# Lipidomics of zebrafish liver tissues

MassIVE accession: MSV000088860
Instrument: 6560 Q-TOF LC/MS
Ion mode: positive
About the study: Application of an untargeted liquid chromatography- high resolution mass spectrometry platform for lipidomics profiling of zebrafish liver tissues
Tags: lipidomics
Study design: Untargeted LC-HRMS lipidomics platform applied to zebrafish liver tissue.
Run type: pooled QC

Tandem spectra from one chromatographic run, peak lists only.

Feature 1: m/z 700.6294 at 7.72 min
89.0053  29
115.0209  71
143.0161  100
144.0200  6
161.0273  7
413.3080  29
683.6068  6

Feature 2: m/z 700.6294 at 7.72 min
89.0055  6
115.0215  16
143.0169  21
413.3081  76
414.3135  5
431.3219  8
683.6017  100
684.6083  19

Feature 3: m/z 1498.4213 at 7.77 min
73.0477  4
147.0651  4
207.0329  14
221.0838  51
281.0501  33
295.1037  41
341.0190  14
355.0707  91
356.0735  7
369.1217  24
429.0883  100
430.0896  6
503.1084  43
577.1302  10

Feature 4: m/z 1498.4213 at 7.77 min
73.0467  14
147.0664  10
207.0320  15
221.0844  61
265.0151  4
281.0507  48
282.0480  6
295.1024  26
341.0173  14
355.0696  100
369.1214  25
415.0399  8
429.0888  77
430.0903  7
503.1095  30
504.1081  8
577.1275  12

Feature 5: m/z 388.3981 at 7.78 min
91.0546  67
92.0583  4
296.3311  30
297.3307  3
388.3955  100

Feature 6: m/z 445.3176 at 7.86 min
73.0466  30
121.1045  5
139.0735  3
147.0651  8
193.1231  3
325.9852  3
341.0184  24
361.3028  3
445.3157  100

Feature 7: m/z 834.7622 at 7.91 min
86.0947  21
87.0451  34
141.1270  27
184.0729  100
231.2114  26
264.2467  19
415.0377  14
535.4713  77
536.4788  9
537.4851  67
549.4874  39
561.4857  48
575.4980  40
576.5121  15
577.5128  25
578.5159  25
799.7035  14
834.7513  21

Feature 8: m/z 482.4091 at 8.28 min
89.0607  22
167.1027  11
283.1747  100
284.1754  6
379.3086  10
465.3802  10
482.4083  25

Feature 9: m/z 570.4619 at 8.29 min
87.0421  7
89.0608  25
113.0569  12
133.0847  100
134.0909  20
202.1156  7
207.1503  19
265.1671  5

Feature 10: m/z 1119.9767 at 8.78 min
165.0912  63
177.1601  3
270.2298  3
369.3481  6
429.3716  20
689.5848  8
691.5995  5
889.1974  5
1119.9685  100

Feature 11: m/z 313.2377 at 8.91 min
89.0596  7
296.3278  9
313.2365  100

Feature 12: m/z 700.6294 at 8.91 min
83.0851  4
89.0058  8
105.0001  13
111.1162  4
115.0207  19
143.0159  47
413.3081  57
414.3103  6
683.5997  100
684.6031  15

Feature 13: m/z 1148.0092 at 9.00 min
83.0859  6
165.0907  100
165.1610  4
166.0918  4
179.1052  5
429.3750  11
717.6160  5
719.6316  5
843.5492  5
1147.9971  22

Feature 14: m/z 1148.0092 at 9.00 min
165.0910  100
205.1233  7
369.3513  11
429.3658  20
445.1213  10
511.3860  5
797.7272  5
836.6150  4
1147.9939  98

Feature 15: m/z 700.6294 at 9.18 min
89.0054  6
105.0000  7
115.0205  20
143.0157  25
413.3076  70
414.3109  14
431.3187  8
683.6003  100
684.6020  19

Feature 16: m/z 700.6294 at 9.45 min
89.0042  9
105.0004  13
111.1168  5
115.0208  14
143.0157  40
413.3085  89
414.3101  8
430.3076  4
431.3182  8
683.6011  100
684.6049  21

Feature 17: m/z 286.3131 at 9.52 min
163.0739  2
268.3055  11
286.3117  100

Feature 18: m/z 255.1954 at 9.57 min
121.1057  5
213.0919  12
255.1925  100

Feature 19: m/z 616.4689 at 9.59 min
71.0845  5
89.0610  64
133.0877  12
176.0948  8
221.1351  7
317.2682  6
353.2135  8
397.2505  8
415.2493  6
459.2849  17
580.3470  7
599.4349  26
600.5021  6
616.4662  100

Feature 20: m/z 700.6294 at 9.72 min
89.0058  11
105.0007  5
115.0213  25
143.0158  35
144.0186  6
357.2802  4
413.3090  53
414.3112  5
430.3056  5
683.6015  100
684.6038  21

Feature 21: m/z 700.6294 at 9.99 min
89.0065  4
105.0009  14
115.0204  10
143.0158  30
413.3084  56
414.3127  5
429.3075  5
430.3094  4
431.3188  5
683.6021  100
684.6049  16

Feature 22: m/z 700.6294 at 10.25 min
71.0847  5
89.0050  5
105.0002  12
115.0210  13
143.0156  30
413.3083  68
414.3112  7
429.3014  4
431.3184  7
683.6009  100
684.6040  21

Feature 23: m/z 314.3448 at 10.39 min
62.0614  56
85.1017  5
87.0422  5
90.0563  10
142.0122  7
161.1304  5
258.1577  7
296.3292  20
297.3322  3
314.3429  100

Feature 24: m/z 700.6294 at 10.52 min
71.0857  4
89.0056  4
97.1012  6
105.0005  10
115.0209  23
143.0159  38
413.3085  77
414.3114  11
429.3005  5
430.3060  6
683.6005  100
684.6049  32

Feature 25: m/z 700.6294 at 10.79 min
71.0845  4
89.0055  13
105.0011  11
115.0206  11
143.0161  36
161.0274  6
413.3084  57
414.3104  8
431.3172  9
683.6010  100
684.6052  21

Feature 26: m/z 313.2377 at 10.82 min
71.0855  2
87.0449  3
270.2797  6
272.2576  7
313.2359  100

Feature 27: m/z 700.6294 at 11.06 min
97.1004  5
105.0004  10
115.0212  15
125.1318  5
143.0157  27
413.3082  60
414.3137  6
430.3052  6
683.6013  100
684.6064  21

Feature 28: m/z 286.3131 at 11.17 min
62.0586  33
170.1848  5
268.3010  29
286.3122  100

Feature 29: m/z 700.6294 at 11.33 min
73.0280  5
83.0838  4
89.0058  4
97.1004  6
105.0002  12
115.0206  26
143.0159  42
161.0239  6
413.3083  61
414.3112  9
430.3040  5
431.3155  5
683.5997  100
684.6027  24

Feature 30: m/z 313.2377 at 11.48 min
62.0610  19
257.1951  3
296.3257  3
313.2365  100

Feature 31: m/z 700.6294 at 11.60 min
89.0055  11
105.0000  6
115.0209  21
143.0165  40
161.0258  5
413.3081  68
414.3103  4
683.6009  100
684.6042  23

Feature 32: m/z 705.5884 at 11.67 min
89.0578  3
184.0693  2
185.1933  2
188.1386  2
299.2209  4
397.2198  1
504.0534  1
671.4000  4
705.5822  100

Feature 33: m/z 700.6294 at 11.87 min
71.0859  9
73.0283  7
89.0052  25
97.1019  6
105.0011  34
111.1163  5
115.0208  64
143.0161  100
161.0258  10
413.3083  47
430.3061  5

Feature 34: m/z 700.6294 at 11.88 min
71.0866  4
89.0058  5
115.0216  11
143.0163  31
413.3095  77
414.3130  7
429.3041  5
431.3184  4
683.6005  100
684.6042  24

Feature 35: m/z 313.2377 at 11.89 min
131.0838  7
272.2558  19
313.2346  100

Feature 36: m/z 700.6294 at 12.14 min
71.0861  5
89.0060  7
105.0004  11
111.1145  4
115.0208  14
143.0161  36
358.2858  6
413.3080  73
414.3116  10
430.3051  5
431.3182  6
683.6002  100
684.6033  29

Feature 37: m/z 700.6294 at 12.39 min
61.0111  4
69.0707  4
71.0859  9
85.1014  7
89.0056  21
97.1016  7
105.0004  28
106.0013  4
115.0212  58
143.0158  100
161.0268  9
413.3095  32
429.3059  4
430.3058  9

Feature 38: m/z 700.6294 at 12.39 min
89.0059  7
105.0004  15
111.1164  5
115.0218  13
143.0164  39
376.2943  4
413.3087  82
414.3180  7
431.3160  6
683.6008  100
684.6061  25

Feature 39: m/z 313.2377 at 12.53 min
70.0661  11
87.0424  10
254.0842  5
272.2555  3
313.2355  100

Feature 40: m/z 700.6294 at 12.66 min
83.0854  6
89.0065  11
97.0993  5
104.9995  5
115.0206  12
143.0159  38
161.0262  4
357.2803  5
413.3091  71
414.3152  5
430.3045  8
431.3159  5
683.6011  100
684.6040  19

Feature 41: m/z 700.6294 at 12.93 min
89.0057  7
97.1014  7
104.9988  5
115.0207  19
143.0156  39
413.3071  63
414.3152  14
429.3083  4
430.3064  8
431.3142  4
683.6013  100
684.6029  23

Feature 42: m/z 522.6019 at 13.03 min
71.0862  4
100.0903  8
100.1114  11
272.9688  6
300.2301  3
403.1887  1
506.3622  3
522.5998  100

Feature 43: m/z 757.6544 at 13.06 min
184.0762  71
184.8015  17
388.3938  48
483.3633  41
559.3237  30
573.4189  44
680.4968  43
684.5946  100

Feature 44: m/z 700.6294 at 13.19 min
83.0847  7
89.0044  9
105.0001  6
111.1151  4
115.0208  19
143.0159  37
358.2889  4
413.3080  49
414.3098  9
430.3088  4
431.3217  7
683.6006  100
684.6047  27

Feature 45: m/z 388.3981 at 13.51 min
91.0543  49
296.3323  41
297.3353  3
388.3946  100

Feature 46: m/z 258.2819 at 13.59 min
60.0811  13
72.0816  22
90.0903  18
136.1119  15
258.2814  100

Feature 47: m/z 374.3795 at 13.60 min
64.9762  19
72.0814  87
91.0540  82
102.1269  48
128.9525  34
155.1409  16
174.1493  17
257.2179  9
282.3150  100
283.3220  23

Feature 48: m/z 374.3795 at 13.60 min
91.0545  19
132.9886  1
239.2346  3
241.0401  5
289.9170  3
374.3748  100

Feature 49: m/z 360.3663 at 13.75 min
91.0549  100
268.3011  67
269.3043  5
360.3645  100

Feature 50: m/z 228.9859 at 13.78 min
64.9778  100

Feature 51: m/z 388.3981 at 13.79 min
91.0551  45
296.3329  39
297.3360  3
388.3957  100

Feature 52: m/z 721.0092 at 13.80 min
64.9771  9
104.9922  9
186.9951  15
228.9833  100
268.9976  46
270.0014  9
351.0015  4
392.9893  63
433.0045  15
434.0050  5
474.9918  17
515.0058  6
556.9948  7

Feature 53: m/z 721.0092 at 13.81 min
186.9942  5
228.9832  32
268.9980  43
269.9994  7
392.9899  76
433.0041  38
434.0072  15
474.9919  63
515.0060  23
516.0121  13
517.0164  4
556.9965  100
558.0002  7
597.0105  12
598.0128  5
638.9972  37
679.0062  5
680.0123  5
721.0044  11

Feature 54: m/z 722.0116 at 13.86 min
64.9743  13
104.9883  15
228.9813  100
229.9843  41
268.9966  57
269.0330  14
270.0031  9
350.9957  9
353.0017  8
392.9883  88
393.9900  57
394.9868  11
397.2710  11
410.9567  10
433.0017  11
433.0345  10
436.9760  9
474.9900  19
475.9942  26
515.0045  7
557.9966  10
598.9814  11

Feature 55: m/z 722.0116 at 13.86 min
186.9934  18
228.9806  34
229.9861  10
230.9858  21
268.9960  75
269.9998  13
351.0008  19
392.9861  100
393.9919  45
398.2746  9
433.0066  38
474.9924  65
475.9950  40
476.9919  11
515.0037  14
517.0107  10
556.9950  31
557.9952  90
598.0171  10
639.0094  12
639.9984  40
722.0048  22

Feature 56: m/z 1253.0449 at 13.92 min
269.0021  12
433.0052  50
435.4273  6
466.7399  18
471.3872  7
515.0070  43
593.0276  33
597.0039  27
598.0144  8
664.9980  6
679.0126  21
736.9708  10
761.0154  16
762.0270  9
843.0170  100
915.4268  15
925.0214  84
1007.0228  62
1089.0265  68
1090.0312  9
1090.4910  8
1171.0231  46

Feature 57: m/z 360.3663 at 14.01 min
91.0531  98
268.2994  58
269.3020  7
360.3613  100
